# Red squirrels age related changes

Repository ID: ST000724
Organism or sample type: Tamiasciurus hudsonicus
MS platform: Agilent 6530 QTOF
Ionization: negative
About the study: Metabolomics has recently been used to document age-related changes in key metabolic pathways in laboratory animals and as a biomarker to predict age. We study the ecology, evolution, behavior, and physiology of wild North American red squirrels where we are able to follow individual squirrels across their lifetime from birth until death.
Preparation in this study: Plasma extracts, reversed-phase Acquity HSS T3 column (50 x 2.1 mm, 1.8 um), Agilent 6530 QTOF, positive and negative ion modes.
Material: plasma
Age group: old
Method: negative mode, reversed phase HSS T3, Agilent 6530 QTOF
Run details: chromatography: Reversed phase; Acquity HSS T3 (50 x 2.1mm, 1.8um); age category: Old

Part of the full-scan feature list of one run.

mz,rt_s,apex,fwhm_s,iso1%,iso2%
162.839,30,1.3e4,3,-,-
160.842,30,1.2e4,3,-,-
158.978,31,3.1e4,3,17,15
226.966,31,1.6e4,3,16,15
294.952,32,1.0e4,2,-,-
248.960,33,1.8e5,3,5,2
316.948,33,1.8e5,3,6,2
452.924,33,1.4e5,3,7,3
384.936,33,1.3e5,3,7,-
520.912,33,1.3e5,3,9,4
588.899,33,1.2e5,3,-,-
656.887,33,8.2e4,3,-,-
180.972,33,6.9e4,4,4,-
604.873,33,1.8e4,3,-,-
536.885,33,1.6e4,3,-,-
468.897,33,1.2e4,3,-,-
362.941,33,1.1e4,4,32,35
112.986,33,3.1e5,4,2,-
306.919,34,5.6e4,2,-,-
238.931,34,5.4e4,2,-,-
374.906,34,3.6e4,2,-,-
510.882,34,2.2e4,2,-,-
240.929,34,1.8e4,2,-,-
578.868,34,1.8e4,2,-,-
102.957,35,6.4e4,3,-,-
286.861,35,3.3e4,2,-,-
288.859,35,3.1e4,2,-,-
104.954,35,2.0e4,2,-,-
170.944,35,1.6e4,3,-,-
354.849,35,1.3e4,2,-,-
356.846,35,1.3e4,2,-,-
278.830,35,3.3e4,2,-,-
276.833,35,2.4e4,2,-,-
218.874,35,1.4e4,2,-,-
220.871,35,1.4e4,2,-,-
346.817,35,1.2e4,2,-,-
280.827,36,1.4e4,2,-,-
145.021,37,8.2e4,2,-,-
268.758,37,4.2e4,3,-,-
325.084,37,3.9e4,2,14,6
270.755,37,2.7e4,3,-,-
150.845,37,2.6e4,4,-,-
152.842,37,2.5e4,4,-,-
266.761,37,2.5e4,3,-,-
444.637,37,1.2e4,3,-,-
202.978,37,1.1e4,2,-,-
560.561,37,1.1e4,3,-,-
442.640,37,1.1e4,3,-,-
502.599,37,1.0e4,3,-,-
61.957,38,4.3e4,3,-,-
242.009,38,3.7e4,3,-,-
195.008,38,3.5e4,3,-,-
162.983,38,1.9e4,4,-,-
210.799,38,1.8e4,4,-,-
326.718,38,1.6e4,4,-,-
328.716,38,1.2e4,3,-,-
260.938,38,1.2e4,3,-,-
384.678,38,9.9e3,3,-,-
214.990,39,3.1e6,4,7,34
217.118,39,7.8e4,3,5,-
219.000,39,3.6e4,4,-,-
174.046,39,2.8e4,4,-,-
208.803,39,1.5e4,4,-,-
212.797,39,9.6e3,4,-,-
134.990,39,4.9e5,3,4,1
156.995,39,5.7e4,3,-,-
315.052,39,3.5e4,3,-,-
130.022,40,1.2e4,2,-,-
955.974,40,1.0e4,9,28,39
184.981,40,1.1e4,2,-,-
92.929,42,1.9e4,4,-,-
146.080,42,1.2e4,3,-,-
105.020,42,2.0e4,3,-,-
94.926,42,1.3e4,4,-,-
152.883,42,1.2e4,4,-,-
150.887,42,1.1e4,4,-,-
163.059,42,1.1e4,3,-,-
268.801,42,9.4e3,4,-,-
145.015,43,2.6e5,3,-,-
101.025,43,4.2e4,4,5,-
202.973,43,3.0e4,4,-,-
87.009,43,1.1e4,4,-,-
197.808,43,5.1e4,5,3,44
195.811,43,4.1e4,5,3,-
170.991,43,1.6e4,3,-,-
175.026,43,1.1e4,4,-,-
279.039,44,2.3e4,6,-,-
191.020,45,2.2e5,4,-,-
248.978,45,2.4e4,4,8,-
270.960,45,1.4e4,3,-,-
151.007,46,1.8e4,4,8,9
147.030,47,5.2e4,4,-,-
115.004,49,1.0e4,5,-,-
146.983,50,3.9e4,3,4,33
208.974,51,2.1e4,3,6,-
126.999,51,1.3e4,12,-,-
88.989,53,1.1e6,3,-,-
146.983,54,2.1e4,12,-,-
145.015,55,9.8e4,4,-,-
101.025,55,1.8e4,4,5,-
257.029,56,1.2e4,6,-,-
243.062,56,1.3e4,5,12,-
119.036,57,9.7e3,7,7,-
208.974,58,1.6e4,5,-,-
201.038,58,8.5e4,9,7,-
188.055,58,1.6e4,4,-,-
187.042,59,4.4e4,8,-,-
89.025,59,1.1e6,8,3,1
179.056,59,9.0e4,6,-,-
189.041,59,7.4e4,4,-,-
205.036,59,3.2e4,4,-,-
151.021,59,2.5e4,3,7,-
125.001,59,2.4e4,9,-,-
115.004,60,6.5e4,4,5,1
209.010,60,4.2e4,5,9,-
136.997,60,1.0e4,4,-,-
335.050,61,2.4e4,5,14,-
225.056,61,1.8e4,3,-,-
138.020,61,1.0e4,12,8,-
167.021,61,1.2e5,6,7,2
147.030,61,5.3e4,5,-,-
133.050,61,2.2e4,9,-,-
264.989,61,1.2e4,6,10,-
191.020,63,2.1e5,5,6,2
208.973,63,1.5e4,7,-,-
135.030,66,7.9e4,6,6,-
171.008,66,1.2e4,6,9,-
257.028,70,2.0e4,4,10,-
236.968,70,1.9e4,6,7,-
174.977,70,1.2e4,6,7,32
128.035,73,8.2e4,5,-,-
115.004,76,2.4e4,5,5,-
151.026,77,4.5e4,7,6,-
188.056,80,1.3e4,4,-,-
117.020,80,2.8e5,6,4,-
180.066,80,1.1e5,6,10,1
424.136,80,2.7e4,4,21,5
73.030,80,2.1e4,6,5,-
257.028,81,2.0e4,5,11,-
205.037,81,1.1e4,9,-,-
279.039,81,8.3e4,8,10,34
209.012,82,2.7e4,6,8,7
243.063,83,1.6e4,7,12,-
289.067,83,1.2e4,5,15,-
189.040,84,4.6e4,6,8,-
147.029,86,9.6e3,6,-,-
160.998,87,9.7e3,12,7,38
130.050,88,1.6e4,6,-,-
215.040,91,1.6e4,5,-,-
171.027,92,1.5e4,14,-,-
103.040,92,7.6e4,10,5,1
229.069,92,2.5e4,11,13,-
73.030,92,1.0e4,5,5,-
115.040,93,1.4e4,5,9,-
161.045,94,1.2e5,9,7,-
207.087,96,4.3e4,5,10,2
130.087,97,8.9e4,9,7,-
215.036,97,1.8e4,5,9,-
147.065,97,1.2e4,14,7,-
198.074,97,1.1e4,6,-,-
160.842,98,1.3e4,28,-,-
263.044,98,1.2e4,11,-,-
162.838,99,1.1e4,64,-,-
129.060,103,6.4e4,10,-,-
207.086,109,1.9e4,5,-,-
371.121,109,1.3e4,6,19,6
325.032,112,1.2e4,20,-,-
267.074,112,5.2e5,7,12,2
535.156,112,1.6e5,4,24,5
303.050,112,8.5e4,8,12,33
557.137,112,3.3e4,5,25,7
335.061,112,2.4e4,10,15,3
96.960,112,1.4e4,17,-,-
825.217,112,1.0e4,4,42,16
365.041,113,2.0e4,9,14,7
142.051,117,3.1e4,5,8,-
131.035,127,2.7e4,11,7,-
142.050,133,3.8e4,5,7,1
207.076,134,1.2e4,9,16,-
117.055,137,2.3e4,8,6,-
115.040,140,1.1e5,13,6,-
215.033,150,1.3e4,7,8,37
293.055,151,1.3e4,5,-,-
683.267,151,1.2e4,6,42,9
164.072,154,3.1e5,7,10,1
351.132,154,1.7e4,7,20,-
188.986,154,2.2e5,7,7,5
232.059,154,2.6e4,9,13,-
131.035,155,2.6e4,11,7,-
117.055,155,3.2e4,8,6,-
144.066,157,7.0e4,10,7,1
179.040,167,1.0e4,15,-,-
136.991,173,2.2e4,5,5,5
117.056,184,3.1e4,12,6,-
172.991,188,2.2e4,7,10,-
218.103,203,1.2e5,8,11,2
254.080,203,1.2e4,7,12,33
212.002,207,1.0e4,6,10,6
117.056,216,1.4e5,7,6,-
253.119,217,1.0e4,4,16,-
